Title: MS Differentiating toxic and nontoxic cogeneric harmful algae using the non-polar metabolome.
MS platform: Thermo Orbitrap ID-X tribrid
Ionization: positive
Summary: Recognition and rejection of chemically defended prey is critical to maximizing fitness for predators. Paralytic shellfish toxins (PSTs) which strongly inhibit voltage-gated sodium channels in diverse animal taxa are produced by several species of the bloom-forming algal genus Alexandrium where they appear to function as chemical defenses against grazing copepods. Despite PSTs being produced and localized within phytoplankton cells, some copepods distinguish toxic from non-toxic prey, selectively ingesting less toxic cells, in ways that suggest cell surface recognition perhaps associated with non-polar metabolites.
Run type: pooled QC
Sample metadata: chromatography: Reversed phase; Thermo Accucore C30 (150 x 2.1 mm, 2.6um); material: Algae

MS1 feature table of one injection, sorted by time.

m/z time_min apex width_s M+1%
430.316 1.11 1.8e6 16 27
356.280 1.11 1.8e6 13 20
400.306 1.11 1.7e6 17 -
558.385 1.11 1.4e6 3 31
444.332 1.11 1.3e6 11 22
602.411 1.11 1.1e6 3 34
530.369 1.11 7.8e5 32 -
490.337 1.11 6.8e5 22 28
542.369 1.11 6.1e5 34 -
514.358 1.12 1.6e6 3 26
470.332 1.12 1.5e6 3 23
426.306 1.13 1.1e6 3 19
382.280 1.13 6.8e5 3 -
502.316 1.14 2.6e6 3 26
516.332 1.14 1.1e6 3 33
503.312 1.14 8.7e5 3 -
1069.716 1.14 5.6e5 4 62
313.237 1.15 1.9e6 4 17
400.342 1.15 9.5e5 6 -
470.348 1.15 9.3e5 24 -
437.193 1.15 8.4e5 4 23
397.201 1.15 5.7e5 3 -
488.301 1.15 5.7e5 3 -
544.384 1.15 5.6e5 35 -
358.295 1.16 4.6e6 4 22
316.248 1.16 6.0e5 4 -
244.264 1.17 5.6e5 4 -
354.984 1.18 8.3e5 3 -
406.244 1.18 1.7e6 3 -
432.251 1.18 1.5e6 3 21
387.193 1.18 1.1e6 3 26
251.201 1.18 8.7e5 4 17
314.269 1.19 2.2e6 4 19
378.212 1.19 1.3e6 3 19
269.211 1.19 1.2e6 4 19
384.311 1.20 1.3e6 5 21
414.321 1.22 2.0e6 21 23
514.374 1.22 7.5e5 30 -
695.325 1.22 7.3e5 4 36
958.552 1.23 8.0e5 4 54
337.237 1.23 7.5e5 4 22
277.180 1.23 6.1e5 4 -
325.237 1.24 7.0e5 8 25
655.167 1.24 5.6e5 4 -
344.280 1.25 1.5e6 10 24
508.327 1.25 1.4e6 4 26
412.342 1.25 8.3e5 7 24
370.295 1.26 2.1e6 7 24
458.348 1.26 9.3e5 31 -
426.321 1.26 6.2e5 11 -
1143.640 1.27 7.9e5 4 50
1121.658 1.28 1.1e6 4 61
309.206 1.30 1.2e6 4 24
281.175 1.30 8.3e5 3 12
358.259 1.30 3.5e6 3 18
295.227 1.30 1.0e6 4 20
697.341 1.32 2.1e6 3 45
720.417 1.32 1.0e6 4 44
1069.716 1.32 6.9e5 4 74
383.279 1.32 6.4e5 5 20
428.337 1.33 2.7e6 6 25
508.384 1.33 6.9e5 3 25
304.300 1.34 2.6e6 3 23
958.552 1.34 8.6e5 4 58
283.227 1.34 6.8e5 6 30
328.285 1.35 1.3e6 7 21
510.343 1.35 1.2e6 3 27
470.384 1.35 9.2e5 8 30
474.342 1.35 8.6e5 25 -
530.405 1.35 5.6e5 18 38
342.300 1.39 2.8e6 4 23
297.242 1.39 1.9e6 4 19
384.347 1.39 1.4e6 4 24
279.232 1.39 7.2e5 4 -
444.368 1.40 9.8e5 8 29
398.363 1.40 7.6e5 4 33
492.353 1.41 2.6e6 3 28
297.326 1.41 1.2e6 3 24
533.272 1.42 3.9e6 4 31
458.288 1.42 7.0e5 3 -
493.280 1.42 6.9e5 4 31
1043.555 1.42 6.4e5 2 46
349.237 1.43 2.5e6 3 27
556.348 1.43 2.3e6 3 34
372.311 1.43 1.9e6 6 22
257.190 1.43 6.7e5 4 18
511.290 1.43 6.4e5 4 38
416.337 1.45 7.3e5 8 29
692.416 1.46 8.9e5 5 44
630.442 1.46 7.7e5 3 45
414.358 1.46 6.5e5 10 29
542.390 1.47 1.4e6 3 26
586.416 1.47 9.6e5 3 36
486.379 1.47 9.3e5 12 31
458.384 1.47 6.1e5 8 -
498.364 1.48 1.0e6 4 30
472.363 1.48 1.0e6 24 37
454.337 1.49 6.5e5 3 -
500.395 1.49 5.7e5 23 -
498.379 1.49 5.5e5 26 -
718.401 1.50 2.4e6 4 43
506.369 1.50 9.8e5 3 24
536.358 1.52 3.3e6 4 33
398.326 1.52 2.3e6 4 22
332.331 1.52 8.4e5 3 -
512.394 1.52 7.8e5 8 28
484.363 1.52 5.7e5 38 -
502.337 1.53 2.3e6 3 27
335.258 1.53 1.5e6 3 23
474.306 1.53 1.5e6 3 25
479.261 1.53 6.4e5 3 19
342.300 1.53 2.0e6 4 21
355.284 1.53 1.5e6 3 20
388.212 1.53 1.4e6 3 25
400.342 1.54 4.7e6 4 21
351.253 1.54 2.1e6 4 25
535.288 1.54 2.1e6 4 32
512.358 1.54 1.7e6 4 25
558.364 1.54 1.5e6 3 34
386.326 1.54 1.2e6 7 28
442.389 1.54 7.7e5 4 31
428.373 1.54 6.1e5 15 36
513.306 1.54 5.8e5 3 22
354.277 1.55 8.2e5 3 -
303.195 1.55 7.1e5 4 19
368.292 1.55 5.9e5 3 -
267.172 1.56 2.6e6 3 11
741.479 1.56 6.3e5 5 63
646.326 1.56 5.8e5 4 45
484.324 1.57 1.7e6 3 19
400.306 1.57 1.4e6 4 24
384.274 1.58 8.2e5 5 28
907.698 1.58 6.4e5 3 56
763.492 1.58 6.0e5 6 70
426.358 1.59 7.4e5 4 36
332.331 1.60 2.4e6 3 23
456.368 1.60 1.5e6 16 22
454.389 1.60 6.6e5 4 32
440.373 1.60 6.2e5 7 32
353.269 1.60 6.1e5 4 -
484.400 1.60 5.6e5 22 33
316.321 1.61 2.6e6 3 18
454.353 1.61 8.3e5 4 29
468.368 1.61 5.6e5 5 -
412.306 1.62 1.7e6 3 23
495.340 1.63 7.8e5 3 65
517.353 1.63 6.2e5 3 53
1016.673 1.63 5.6e5 4 65
972.647 1.64 1.3e6 3 59
277.180 1.64 4.3e6 3 18
884.594 1.64 3.6e6 3 53
358.259 1.64 2.6e6 3 21
363.214 1.64 2.1e6 3 22
928.621 1.64 1.9e6 3 57
708.411 1.64 1.6e6 3 54
473.327 1.64 1.1e6 3 68
295.190 1.64 8.5e5 3 -
356.316 1.64 8.5e5 3 29
249.185 1.64 8.2e5 3 21
385.270 1.64 6.7e5 3 -
680.379 1.65 1.7e6 4 43
451.314 1.65 9.4e5 3 47
311.258 1.65 7.6e5 6 17
472.340 1.65 5.6e5 3 21
421.233 1.66 1.3e6 3 18
205.086 1.68 1.7e6 3 14
301.141 1.68 1.3e6 3 19
354.984 1.68 1.2e6 3 -
704.516 1.69 8.2e5 3 35
660.489 1.70 1.6e6 3 34
616.463 1.71 3.0e6 3 33
1123.740 1.72 2.7e6 2 65
1145.722 1.72 8.9e5 2 -
556.348 1.73 3.6e6 3 28
489.340 1.73 1.2e6 3 20
377.269 1.73 6.7e5 3 -
493.314 1.73 5.9e5 3 -
533.366 1.73 5.6e5 3 -
444.332 1.74 3.6e6 3 32
445.314 1.74 2.0e6 3 -
512.416 1.74 1.2e6 3 27
472.363 1.74 1.1e6 4 33
400.306 1.74 1.1e6 3 26
681.383 1.74 1.0e6 8 24
516.389 1.74 8.4e5 4 35
560.416 1.74 5.6e5 4 33
401.287 1.75 3.6e6 3 25
423.332 1.75 1.6e6 3 25
354.264 1.75 1.5e6 3 17
466.410 1.75 1.2e6 3 20
520.384 1.76 1.1e6 3 -
308.280 1.76 3.9e6 3 15
357.261 1.76 3.0e6 3 19
313.235 1.77 1.4e6 3 -
422.384 1.77 1.4e6 4 39
384.311 1.77 5.9e5 5 26
486.415 1.78 7.9e5 7 33
692.416 1.79 1.8e6 6 35
664.384 1.79 1.1e6 11 50
384.347 1.80 2.5e6 4 24
708.411 1.80 2.0e6 7 45
426.394 1.80 1.7e6 4 30
476.358 1.80 1.6e6 3 25
386.326 1.80 1.2e6 7 23
482.332 1.80 5.8e5 3 -
680.379 1.81 1.8e6 8 -
339.289 1.81 1.7e6 4 25
440.410 1.81 1.0e6 4 30
544.363 1.82 2.1e6 4 37
790.552 1.82 9.6e5 3 36
612.411 1.83 1.7e6 4 39
702.500 1.84 3.4e6 3 35
746.526 1.84 1.7e6 3 38
456.405 1.84 8.5e5 10 26
458.384 1.84 7.0e5 8 25
500.395 1.84 6.4e5 15 -
326.378 1.84 6.2e5 3 -
291.232 1.84 5.6e5 4 -
414.358 1.85 1.9e6 4 21
564.389 1.85 1.3e6 3 42
484.400 1.85 8.1e5 15 34
942.636 1.85 7.0e5 3 37
448.290 1.86 3.3e6 3 25
284.331 1.86 3.1e6 3 21
403.233 1.86 1.6e6 3 17
898.610 1.86 8.5e5 3 46
425.215 1.86 8.4e5 3 -
574.326 1.86 6.6e5 3 27
679.276 1.86 5.9e5 3 43
854.584 1.87 1.6e6 3 43
528.426 1.87 8.1e5 14 31
810.557 1.87 1.8e6 3 42
554.426 1.87 7.5e5 3 32
412.378 1.87 7.4e5 3 -
514.410 1.87 6.9e5 16 -
554.441 1.87 5.6e5 13 35
598.452 1.87 5.6e5 3 -
575.377 1.87 5.5e5 3 26
766.531 1.88 2.2e6 3 40
370.332 1.88 1.4e6 4 20
325.274 1.88 8.2e5 3 25
531.350 1.88 7.6e5 3 29
482.369 1.89 4.0e6 3 24
307.227 1.89 2.8e6 3 23
722.505 1.89 2.3e6 4 46
352.285 1.89 1.3e6 3 22
512.356 1.89 9.6e5 3 38
534.400 1.89 9.4e5 3 31
510.400 1.89 8.9e5 3 26
487.324 1.89 8.2e5 3 25
275.201 1.89 6.1e5 3 -
641.188 1.90 4.0e6 3 42
438.343 1.90 3.0e6 4 24
678.479 1.90 2.7e6 4 34
394.316 1.90 1.4e6 6 25
443.298 1.90 1.2e6 3 23
712.442 1.90 1.2e6 6 51
466.374 1.90 9.9e5 4 28
701.246 1.90 6.8e5 3 46
626.426 1.90 6.2e5 4 37
634.452 1.91 2.6e6 4 42
422.348 1.91 9.7e5 3 25
399.272 1.91 7.5e5 3 -
279.232 1.91 6.8e5 3 -
227.201 1.91 6.2e5 3 -
582.364 1.91 6.1e5 3 32
355.284 1.91 5.8e5 9 21
426.358 1.92 9.0e5 11 -
297.242 1.92 7.9e5 4 -
590.426 1.93 3.1e6 4 33
581.399 1.93 7.0e5 4 49
607.183 1.94 4.3e6 4 41
546.400 1.94 2.3e6 4 36
360.362 1.94 1.9e6 3 28
685.251 1.94 1.7e6 4 53
625.193 1.94 1.1e6 4 51
402.358 1.94 9.3e5 3 21
468.405 1.94 8.8e5 6 31
702.442 1.94 8.7e5 3 32
730.441 1.94 7.0e5 3 39
440.373 1.94 6.7e5 7 28
1249.379 1.94 6.4e5 3 106
482.420 1.94 5.9e5 5 44
642.220 1.94 5.9e5 4 47
526.447 1.94 5.7e5 12 43
391.263 1.95 3.4e6 3 28
442.389 1.95 3.2e6 5 25
502.374 1.95 2.1e6 3 28
397.331 1.95 1.4e6 6 25
556.384 1.95 1.2e6 3 31
647.175 1.95 9.0e5 4 50
510.452 1.95 6.8e5 4 34
666.220 1.95 5.6e5 3 57
458.348 1.96 1.4e6 4 21
428.373 1.96 1.2e6 4 30
484.436 1.96 9.4e5 5 40
470.420 1.96 8.8e5 4 25
486.379 1.96 7.7e5 15 31
400.342 1.97 1.6e6 6 27
369.264 1.97 1.1e6 3 22
716.516 1.97 8.2e5 3 33
414.321 1.98 4.6e6 3 26
456.368 1.98 2.5e6 3 32
470.384 1.98 2.0e6 3 23
672.489 1.98 1.7e6 3 28
337.237 1.98 1.2e6 3 21
373.253 1.98 1.2e6 3 25
325.358 1.98 9.4e5 3 -
498.415 1.98 9.3e5 14 30
384.347 1.98 9.1e5 3 -
386.290 1.98 8.4e5 3 -
365.269 1.98 7.0e5 3 -
341.248 1.98 6.4e5 8 -
433.274 1.98 5.8e5 3 23
472.400 1.98 5.6e5 6 -
628.463 1.99 2.3e6 3 37
357.242 1.99 9.8e5 6 34
402.300 1.99 8.1e5 3 -
500.431 1.99 5.7e5 12 31
590.390 1.99 1.6e6 3 32
840.478 2.00 1.2e6 3 47
979.741 2.01 3.8e6 2 51
584.437 2.01 3.3e6 3 28
1001.722 2.01 2.5e6 2 51
535.321 2.02 2.0e6 4 36
820.600 2.02 6.5e5 4 46
728.425 2.02 5.9e5 4 34
712.463 2.02 5.7e5 5 -
864.626 2.02 5.6e5 3 -
702.536 2.02 5.5e5 6 -
648.891 2.03 3.8e6 3 -
1278.745 2.03 3.8e6 3 76
963.568 2.03 2.9e6 3 134
630.379 2.03 1.1e6 4 -
570.358 2.03 9.1e5 4 39
464.130 2.03 8.0e5 2 -
574.395 2.04 2.7e6 6 29
463.131 2.04 2.4e6 3 9
311.294 2.04 1.9e6 3 21
776.573 2.04 1.2e6 3 45
371.101 2.04 8.0e5 3 -
445.120 2.04 6.9e5 3 -
480.157 2.04 6.9e5 3 39
297.082 2.04 6.3e5 3 -
732.547 2.05 1.9e6 3 36
526.431 2.05 1.4e6 4 32
570.458 2.05 1.2e6 5 24
604.406 2.05 8.5e5 3 41
602.426 2.05 8.3e5 6 -
656.437 2.05 7.9e5 3 39
508.188 2.05 6.7e5 3 -
752.473 2.05 6.3e5 3 68
1306.777 2.05 5.7e5 4 98
501.340 2.05 5.7e5 3 -
644.494 2.06 2.5e6 3 32
688.521 2.06 2.5e6 3 34
482.405 2.06 9.2e5 6 29
470.384 2.06 7.0e5 5 -
530.348 2.07 1.9e6 3 38
502.316 2.07 9.6e5 4 29
512.431 2.07 9.1e5 18 29
615.404 2.07 8.8e5 4 -
485.290 2.07 6.7e5 3 -
507.272 2.07 5.8e5 3 -
452.358 2.08 3.6e6 3 22
600.468 2.08 2.6e6 3 36
588.411 2.08 1.4e6 5 35
309.242 2.08 1.0e6 6 19
391.263 2.09 3.9e6 3 29
438.379 2.09 8.8e5 5 -
607.183 2.09 8.7e5 3 36
457.314 2.09 8.1e5 3 -
484.400 2.09 7.5e5 8 -
556.442 2.10 4.1e6 3 25
512.416 2.10 3.6e6 3 34
472.363 2.10 3.6e6 3 26
373.253 2.10 8.0e5 4 -
587.321 2.10 7.9e5 3 46
671.272 2.10 6.1e5 3 -
285.290 2.10 4.2e6 3 19
641.188 2.10 2.3e6 3 37
408.332 2.10 2.2e6 3 23
413.287 2.10 6.4e5 3 -
532.384 2.10 5.6e5 3 -
468.389 2.11 3.9e6 3 29
746.520 2.11 2.6e6 3 47
701.246 2.11 2.3e6 3 43
626.426 2.11 2.0e6 4 37
473.345 2.11 1.2e6 3 -
635.467 2.11 1.1e6 2 -
414.358 2.11 9.4e5 6 -
433.274 2.11 6.6e5 3 -
630.511 2.11 6.0e5 2 -
517.371 2.11 5.6e5 3 -
424.363 2.12 3.9e6 3 24
429.319 2.12 1.7e6 3 -
735.498 2.12 1.3e6 2 44
730.543 2.12 9.6e5 3 33
452.395 2.12 7.0e5 3 -
498.415 2.12 6.5e5 19 -
